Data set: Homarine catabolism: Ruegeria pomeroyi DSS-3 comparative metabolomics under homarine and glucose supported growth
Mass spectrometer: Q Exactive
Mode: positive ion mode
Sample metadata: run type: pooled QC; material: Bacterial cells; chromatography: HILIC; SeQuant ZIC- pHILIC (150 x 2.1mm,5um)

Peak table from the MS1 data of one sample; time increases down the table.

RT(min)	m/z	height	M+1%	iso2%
12.42	116.0710	5.1e4	-	-
12.42	141.0004	4.9e4	-	-
12.42	330.0886	4.4e4	-	-
12.42	189.0049	3.6e4	-	-
12.42	186.0550	3.1e4	-	-
12.42	265.0413	2.9e4	-	-
12.42	360.1501	2.3e4	-	-
12.42	283.0391	2.0e4	-	-
12.44	223.0565	4.3e4	-	-
12.44	222.0226	3.8e4	-	-
12.44	98.0606	3.5e4	-	-
12.44	245.0921	2.3e4	-	-
12.44	352.0708	2.0e4	-	-
12.44	308.1067	2.0e4	-	-
12.44	326.0636	1.8e4	-	-
12.46	267.0616	2.8e4	-	-
12.46	325.0432	2.4e4	-	-
12.46	246.9955	2.0e4	-	-
12.46	86.0970	1.7e4	-	-
12.47	70.0659	4.8e4	-	-
12.47	112.0622	3.1e4	-	-
12.49	252.0456	1.7e4	-	-
12.50	214.0573	2.2e4	-	-
12.52	216.9946	4.6e4	-	-
12.52	190.0573	3.0e4	-	-
12.52	170.0119	2.7e4	-	-
12.52	195.0128	2.7e4	-	-
12.54	127.0253	8.8e4	-	-
12.54	117.1138	3.5e4	-	-
12.54	258.0087	3.1e4	-	-
12.54	172.0245	2.2e4	-	-
12.55	277.0532	5.8e4	-	-
12.55	127.0617	1.7e4	-	-
12.57	267.0290	2.6e4	-	-
12.57	181.0116	2.0e4	-	-
12.59	190.9928	8.8e4	-	-
12.59	141.0004	5.4e4	-	-
12.59	95.0496	2.3e4	-	-
12.60	251.0514	1.1e5	14	16
12.60	235.0925	7.0e4	-	-
12.60	232.0068	4.6e4	-	-
12.60	289.9971	2.5e4	-	-
12.60	106.0529	2.2e4	-	-
12.60	96.0562	2.0e4	-	-
12.60	212.9747	1.8e4	-	-
12.60	247.9843	1.8e4	-	-
12.62	138.0914	6.2e4	-	-
12.62	299.1213	5.5e4	-	-
12.62	250.0511	4.1e4	-	-
12.62	271.9992	3.2e4	-	-
12.62	340.1355	2.8e4	-	-
12.62	291.0309	1.9e4	-	-
12.64	273.0332	4.2e4	-	-
12.65	523.1549	2.7e4	-	-
12.65	545.1355	1.9e4	-	-
12.65	148.0727	1.8e4	-	-
12.67	393.1198	1.3e5	-	-
12.67	141.1135	8.6e4	-	-
12.67	371.1869	7.6e4	-	-
12.67	379.1499	1.8e4	-	-
12.68	376.1425	1.3e5	-	-
12.68	434.1375	5.7e4	-	-
12.68	586.1110	2.3e4	-	-
12.68	392.1162	2.0e4	-	-
12.68	416.1222	2.0e4	-	-
12.68	588.2332	2.0e4	-	-
12.70	399.1278	4.0e4	-	-
12.70	417.1563	2.7e4	-	-
12.70	564.1297	2.1e4	-	-
12.70	73.5325	1.9e4	-	-
12.72	141.0004	5.9e4	-	-
12.72	461.1286	3.7e4	-	-
12.72	180.0868	3.3e4	-	-
12.72	731.2942	2.3e4	-	-
12.72	256.1657	1.9e4	-	-
12.72	337.1534	1.8e4	-	-
12.73	439.1078	3.1e4	-	-
12.75	417.1257	9.1e4	17	-
12.75	318.1121	2.4e4	-	-
12.75	124.0759	1.9e4	-	-
12.77	138.0914	6.0e4	-	-
12.77	433.1026	2.4e4	-	-
12.83	106.0527	2.1e4	-	-
12.85	128.9537	1.6e5	-	-
12.85	94.5460	3.9e4	-	-
12.85	428.0367	2.7e4	-	-
12.85	100.0510	1.7e4	-	-
12.86	218.9365	1.7e4	-	-
12.89	259.9505	1.9e4	-	-
12.91	291.1187	3.1e4	-	-
12.93	141.0005	5.1e4	-	-
12.93	197.1224	4.8e4	-	-
12.93	136.9463	2.1e4	-	-
12.95	324.0593	3.6e4	-	-
12.95	121.9733	2.2e4	-	-
12.95	298.9089	2.2e4	-	-
12.95	97.0653	1.8e4	-	-
12.98	228.2323	1.7e4	-	-
13.03	178.9927	5.0e4	-	-
13.03	239.0513	3.3e4	-	-
